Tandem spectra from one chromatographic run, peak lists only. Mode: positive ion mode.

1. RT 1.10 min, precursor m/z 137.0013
STRONG:
97.994; 107.000; 116.004; 117.000; 125.011
WEAK:
97.955; 98.990; 99.987; 105.081; 108.013; 109.010; 115.964; 116.931; 118.018; 121.089; 124.974; 126.011; 134.977

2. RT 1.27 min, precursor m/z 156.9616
STRONG:
97.994; 107.000; 116.006; 117.001; 146.005
WEAK:
89.979; 98.989; 100.015; 108.000; 108.038; 115.965; 116.973; 117.938; 124.024; 124.970; 125.013; 127.005; 127.987; 133.975; 134.944; 134.980; 137.003; 137.088; 138.000; 138.970; 138.996; 140.987; 147.003

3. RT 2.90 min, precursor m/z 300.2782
STRONG:
300.278
WEAK:
109.100; 126.091; 140.143; 154.121; 162.977; 163.079; 171.032; 180.996; 203.065; 207.072; 212.034; 216.110; 222.008; 223.944; 224.094; 225.102; 239.234; 240.986; 244.214; 245.148; 257.244; 261.115; 263.734; 264.102; 264.238; 268.105; 276.996

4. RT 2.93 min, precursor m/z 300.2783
STRONG:
300.278
WEAK:
101.013; 134.963; 140.143; 141.157; 162.971; 179.964; 185.116; 209.151; 215.131; 220.928; 222.144; 223.091; 223.954; 235.163; 240.996; 242.978; 257.258; 259.093; 259.161; 263.733; 264.736; 266.712; 279.090; 281.032; 285.101; 288.137; 292.133

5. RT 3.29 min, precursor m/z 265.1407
STRONG:
263.124; 265.140
WEAK:
95.046; 105.069; 107.089; 118.057; 121.098; 125.839; 138.991; 139.046; 152.989; 155.007; 161.130; 162.949; 170.954; 176.079; 178.044; 185.032; 189.104; 192.091; 195.121; 205.095; 219.932; 222.939; 225.129; 229.118; 246.965; 263.158

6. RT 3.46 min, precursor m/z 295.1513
STRONG:
275.200; 293.131; 295.151
WEAK:
143.108; 149.093; 166.127; 171.029; 185.035; 191.103; 193.118; 217.024; 218.978; 223.127; 225.198; 232.927; 236.978; 241.126; 245.067; 247.052; 257.248; 263.097; 275.164; 277.217; 278.211; 281.923; 293.102; 293.207; 293.246

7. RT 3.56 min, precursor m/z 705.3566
STRONG:
207.099; 211.066; 261.142; 365.193; 366.200
WEAK:
118.040; 153.093; 163.114; 165.057; 167.039; 195.096; 208.103; 215.035; 223.071; 229.067; 259.125; 287.117; 288.076; 293.114; 317.147; 342.185; 347.185; 369.053; 374.106; 377.146; 383.129; 526.707; 653.463

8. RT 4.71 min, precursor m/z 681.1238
STRONG:
351.056; 353.052; 369.066; 371.068
WEAK:
169.163; 220.947; 272.128; 280.085; 287.123; 329.218; 348.189; 349.267; 350.197; 351.984; 352.054; 353.262; 354.056; 356.284; 370.066; 376.422; 382.899; 394.076; 395.106; 501.188; 536.438; 551.097; 583.122; 621.703

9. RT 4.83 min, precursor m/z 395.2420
STRONG:
211.094; 395.240
WEAK:
121.023; 135.035; 149.093; 153.058; 157.078; 163.071; 185.132; 191.061; 192.108; 193.088; 235.128; 240.929; 263.123; 275.155; 276.172; 277.749; 289.232; 294.209; 317.221; 321.689; 329.229; 344.239; 349.130; 359.212; 392.278; 393.200

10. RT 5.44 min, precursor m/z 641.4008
STRONG:
246.212; 287.225; 315.258; 331.260; 333.276; 334.281; 337.247; 355.265
WEAK:
187.112; 203.193; 205.178; 217.127; 257.168; 267.198; 268.198; 288.231; 332.261; 333.241; 335.279; 338.250; 343.257; 356.270; 357.283; 371.261; 499.310; 535.388; 545.118; 639.527

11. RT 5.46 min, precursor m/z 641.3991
STRONG:
246.268; 333.352; 334.354; 355.344
WEAK:
133.120; 159.105; 205.210; 207.190; 221.213; 227.201; 228.215; 229.184; 246.306; 247.274; 248.279; 257.299; 268.262; 279.252; 287.288; 313.320; 315.333; 316.338; 331.332; 337.326; 338.325; 349.324; 350.330; 356.347

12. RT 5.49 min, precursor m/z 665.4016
STRONG:
227.202; 355.345; 356.348
WEAK:
104.033; 131.074; 131.160; 159.106; 187.153; 217.178; 229.183; 230.186; 231.200; 257.224; 267.251; 268.259; 269.267; 285.272; 310.281; 313.307; 333.357; 337.329; 337.657; 352.377; 357.354; 375.387; 377.399; 437.904; 663.672

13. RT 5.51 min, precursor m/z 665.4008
STRONG:
227.204; 355.343; 356.345
WEAK:
117.046; 175.116; 187.228; 223.229; 228.204; 229.185; 230.190; 245.233; 257.228; 267.256; 268.262; 269.261; 273.246; 283.248; 285.272; 291.203; 293.344; 295.304; 317.253; 333.354; 337.323; 353.323; 357.352; 387.466; 663.677

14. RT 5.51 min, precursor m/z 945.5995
STRONG:
211.157; 223.164; 229.178; 247.197; 251.207; 261.233; 269.226; 279.253; 291.254; 297.271; 307.293; 309.275; 325.313; 331.306; 332.306; 343.337; 347.311; 349.324; 350.326; 355.343; 367.340; 423.391; 503.491; 571.588; 635.662; 636.667; 659.675; 663.681

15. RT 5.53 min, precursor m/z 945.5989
STRONG:
211.158; 229.177; 269.224; 279.250; 291.254; 309.274; 325.279; 325.312; 331.306; 343.333; 349.323; 350.328; 355.343; 367.341; 503.491; 635.663
WEAK:
241.183; 247.199; 287.242; 297.269; 307.259; 307.293; 332.309; 337.326; 368.347; 617.642; 641.668; 659.683

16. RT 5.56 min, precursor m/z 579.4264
STRONG:
135.175; 165.200; 251.314; 275.324; 291.256; 291.323; 292.318; 293.346
WEAK:
95.130; 99.132; 107.131; 123.053; 131.144; 133.162; 153.195; 155.175; 159.185; 171.180; 173.211; 221.212; 233.294; 235.273; 269.329; 276.328; 307.255; 309.345; 469.568; 561.658

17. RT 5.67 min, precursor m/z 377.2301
STRONG:
235.131; 331.185; 333.247; 349.165; 375.269; 377.229
WEAK:
121.102; 145.062; 207.135; 211.121; 240.200; 242.215; 249.147; 250.152; 259.214; 275.200; 288.173; 289.137; 290.182; 317.085; 332.160; 332.198; 334.238; 339.231; 359.221; 367.761; 368.197; 375.180

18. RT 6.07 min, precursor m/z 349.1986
STRONG:
235.126; 349.198
WEAK:
110.911; 135.115; 141.030; 165.013; 171.035; 198.101; 205.075; 221.083; 231.181; 232.997; 239.097; 251.102; 252.201; 257.106; 264.144; 269.113; 269.224; 293.104; 299.149; 324.110; 329.170; 333.166; 333.197; 347.177; 347.212; 347.258

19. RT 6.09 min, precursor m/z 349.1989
STRONG:
349.199
WEAK:
124.053; 139.112; 155.067; 193.944; 195.113; 196.042; 199.061; 211.058; 213.049; 235.127; 235.205; 236.133; 237.080; 239.095; 251.095; 266.069; 266.144; 269.074; 276.119; 293.213; 306.122; 319.266; 327.070; 328.886; 329.208; 347.225; 347.277

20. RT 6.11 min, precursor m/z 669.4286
STRONG:
173.055; 228.109; 257.113; 335.220; 336.214; 357.199; 358.204
WEAK:
131.005; 217.081; 222.097; 235.080; 245.110; 269.104; 288.123; 305.092; 315.133; 333.195; 338.085; 338.185; 341.173; 355.190; 359.216; 360.235; 361.237; 417.267; 446.540; 563.443; 594.380

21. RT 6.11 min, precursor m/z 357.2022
STRONG:
227.102; 228.110; 245.116; 339.193; 357.200
WEAK:
103.985; 132.015; 145.100; 151.035; 167.181; 173.056; 191.136; 226.119; 228.156; 229.071; 243.098; 245.049; 253.156; 257.111; 269.115; 272.191; 282.161; 295.231; 305.197; 305.694; 313.171; 340.195; 355.195

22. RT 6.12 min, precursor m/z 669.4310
STRONG:
228.108; 243.090; 335.219; 357.203; 358.206
WEAK:
103.983; 116.990; 118.968; 135.079; 145.021; 151.036; 159.040; 173.058; 187.153; 206.128; 227.101; 229.116; 244.100; 257.112; 317.211; 336.221; 339.187; 359.220; 360.214; 531.790; 569.345; 581.035; 667.382

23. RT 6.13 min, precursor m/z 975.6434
STRONG:
221.082; 228.109; 239.094; 251.095; 257.105; 269.105; 287.116; 333.173; 351.182; 352.187; 357.199; 369.191; 422.233; 433.224; 451.236; 452.240; 515.298; 663.416; 664.416
WEAK:
240.099; 247.089; 252.098; 421.219; 463.237; 533.310; 534.320; 545.313; 669.433

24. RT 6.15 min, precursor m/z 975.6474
STRONG:
228.108; 239.095; 251.094; 257.106; 269.107; 285.103; 287.116; 333.173; 334.175; 349.166; 351.185; 352.189; 357.200; 369.193; 370.202; 381.211; 433.224; 439.252; 451.233; 516.311; 533.316; 545.310; 546.325; 645.396; 663.414; 664.414; 669.426
WEAK:
253.108

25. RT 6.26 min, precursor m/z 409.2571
STRONG:
211.093; 335.221; 409.256
WEAK:
107.963; 112.964; 173.055; 193.079; 193.124; 195.101; 204.076; 207.094; 211.060; 212.100; 229.077; 250.226; 277.225; 282.124; 296.069; 309.203; 317.212; 333.185; 349.141; 350.332; 351.189; 366.153; 366.282; 369.193; 391.259

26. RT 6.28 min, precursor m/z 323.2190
STRONG:
207.098; 229.075; 321.240; 323.218
WEAK:
137.101; 149.129; 152.116; 153.021; 167.146; 179.206; 208.099; 211.064; 211.133; 223.063; 225.138; 247.042; 252.918; 259.082; 264.147; 277.218; 281.113; 283.248; 285.279; 303.228; 307.261; 317.214; 318.207; 319.116

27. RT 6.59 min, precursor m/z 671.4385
STRONG:
215.140; 235.127; 275.119; 336.188; 337.234; 341.206; 359.216; 361.233
WEAK:
111.098; 209.085; 217.147; 231.100; 233.146; 236.066; 245.114; 256.148; 263.168; 271.131; 320.220; 335.222; 336.688; 351.197; 353.200; 354.204; 357.195; 360.229; 371.197; 569.791

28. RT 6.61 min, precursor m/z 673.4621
STRONG:
235.128; 337.232; 338.237; 341.204; 359.216; 360.219; 361.233; 362.238
WEAK:
131.010; 149.091; 167.066; 173.054; 173.131; 191.068; 236.136; 244.143; 260.119; 263.157; 285.142; 342.236; 343.219; 357.171; 357.199; 357.226; 363.245; 364.221; 364.278; 671.269

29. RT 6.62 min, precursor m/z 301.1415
STRONG:
301.140
WEAK:
91.053; 105.070; 113.093; 117.067; 131.084; 135.118; 143.084; 145.099; 151.146; 163.146; 169.103; 173.128; 175.145; 183.138; 211.173; 215.102; 231.141; 239.101; 239.178; 244.108; 245.107; 249.191; 279.233; 280.238; 281.165; 285.223; 299.203

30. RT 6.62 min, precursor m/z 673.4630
STRONG:
191.066; 235.129; 337.235; 341.205; 359.216; 360.220; 361.232; 362.234
WEAK:
149.095; 216.113; 231.097; 233.148; 234.154; 236.134; 245.113; 257.110; 258.111; 263.162; 285.144; 338.236; 343.224; 344.221; 353.195; 357.188; 363.215; 363.241; 376.188; 377.199

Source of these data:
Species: Cyanobacteria
Instrument: maXis
Preparation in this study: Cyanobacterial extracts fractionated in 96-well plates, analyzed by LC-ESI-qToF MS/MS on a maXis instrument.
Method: LC-ESI-qToF MS/MS, maXis
Dataset: Cyanobacteria
